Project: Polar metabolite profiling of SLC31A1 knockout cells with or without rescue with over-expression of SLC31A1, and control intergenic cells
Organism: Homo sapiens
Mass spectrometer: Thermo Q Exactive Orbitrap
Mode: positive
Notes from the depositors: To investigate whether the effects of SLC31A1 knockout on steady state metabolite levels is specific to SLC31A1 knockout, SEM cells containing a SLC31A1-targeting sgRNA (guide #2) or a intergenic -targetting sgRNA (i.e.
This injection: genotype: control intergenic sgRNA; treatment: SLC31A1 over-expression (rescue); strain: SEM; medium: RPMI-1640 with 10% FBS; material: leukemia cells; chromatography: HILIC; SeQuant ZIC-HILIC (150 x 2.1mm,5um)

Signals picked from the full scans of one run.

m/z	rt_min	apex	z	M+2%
144.113	3.76	7.7e5	-	-
222.098	3.76	7.5e5	-	-
129.102	3.76	7.4e5	-	-
130.061	3.76	7.3e5	-	-
156.113	3.76	7.0e5	-	-
309.065	3.76	6.9e5	-	-
147.076	3.76	6.4e5	-	-
108.056	3.76	6.2e5	-	-
198.099	3.76	6.1e5	-	-
180.113	3.76	6.0e5	-	-
100.050	3.76	5.8e5	-	-
141.102	3.76	5.7e5	-	-
86.096	3.76	5.3e5	-	-
154.061	3.76	5.2e5	-	-
204.088	3.76	4.4e5	-	-
242.114	3.76	4.1e5	-	-
74.079	3.76	4.0e5	-	-
274.140	3.76	3.4e5	-	-
166.061	3.76	3.3e5	-	-
99.052	3.76	3.2e5	-	-
226.074	3.76	3.0e5	-	-
96.068	3.76	2.8e5	-	-
157.072	3.78	3.1e6	1	-
152.071	3.78	2.1e6	1	-
121.040	3.78	1.7e6	-	-
115.039	3.78	3.1e5	-	-
354.076	3.78	2.9e5	-	-
875.920	3.78	2.8e5	-	-
132.065	3.78	2.6e5	-	-
874.926	3.78	2.5e5	-	-
400.244	3.78	2.4e5	-	-
100.059	3.81	2.2e6	-	-
482.906	3.81	2.1e6	1	-
140.107	3.81	7.9e5	-	-
846.906	3.81	7.3e5	1	-
836.916	3.81	5.3e5	1	-
186.076	3.81	4.3e5	-	-
523.956	3.81	4.1e5	-	-
99.059	3.81	3.6e5	-	-
100.052	3.81	3.5e5	-	-
134.060	3.81	3.5e5	-	-
229.104	3.86	2.0e6	-	-
168.065	3.86	1.3e6	-	-
381.021	3.86	6.0e5	-	-
251.082	3.86	3.8e5	-	-
143.086	3.86	3.3e5	-	-
657.049	3.86	2.8e5	-	-
477.951	3.89	2.1e6	1	-
129.066	3.89	1.7e6	-	-
150.055	3.89	1.1e6	-	-
331.147	3.89	9.3e5	-	-
173.092	3.89	8.3e5	-	-
229.082	3.89	5.6e5	-	-
174.076	3.89	5.5e5	-	-
143.076	3.89	4.4e5	-	-
143.077	3.89	4.4e5	-	-
385.049	3.89	3.8e5	-	-
172.206	3.89	3.5e5	-	-
553.045	3.89	3.3e5	-	-
219.043	3.89	3.2e5	-	-
151.098	3.92	3.4e6	-	-
154.097	3.92	3.0e6	-	-
155.093	3.92	2.9e6	-	-
156.077	3.92	2.8e6	-	-
117.066	3.92	2.7e6	-	-
126.066	3.92	2.5e6	-	-
179.093	3.92	2.4e6	-	-
163.098	3.92	2.1e6	-	-
139.098	3.92	2.0e6	-	-
225.069	3.92	2.0e6	-	-
167.093	3.92	2.0e6	-	-
149.082	3.92	2.0e6	-	-
193.108	3.92	1.9e6	-	-
181.108	3.92	1.8e6	-	-
131.081	3.92	1.7e6	-	-
128.082	3.92	1.7e6	-	-
115.087	3.92	1.7e6	-	-
138.066	3.92	1.6e6	-	-
209.103	3.92	1.5e6	-	-
150.103	3.92	1.4e6	-	-
169.108	3.92	1.4e6	-	-
165.077	3.92	1.4e6	-	-
153.077	3.92	1.4e6	-	-
168.113	3.92	1.3e6	-	-
141.077	3.92	1.3e6	-	-
165.113	3.92	1.3e6	-	-
197.103	3.92	1.3e6	-	-
142.098	3.92	1.2e6	-	-
184.108	3.92	1.2e6	-	-
183.088	3.92	1.2e6	-	-
164.093	3.92	1.2e6	-	-
234.134	3.92	1.2e6	-	-
164.082	3.92	1.1e6	-	-
195.088	3.92	1.1e6	-	-
175.098	3.92	1.1e6	-	-
309.065	3.92	1.1e6	-	-
206.104	3.92	1.1e6	-	-
142.061	3.92	1.1e6	-	-
177.113	3.92	1.1e6	-	-
123.066	3.92	1.1e6	-	-
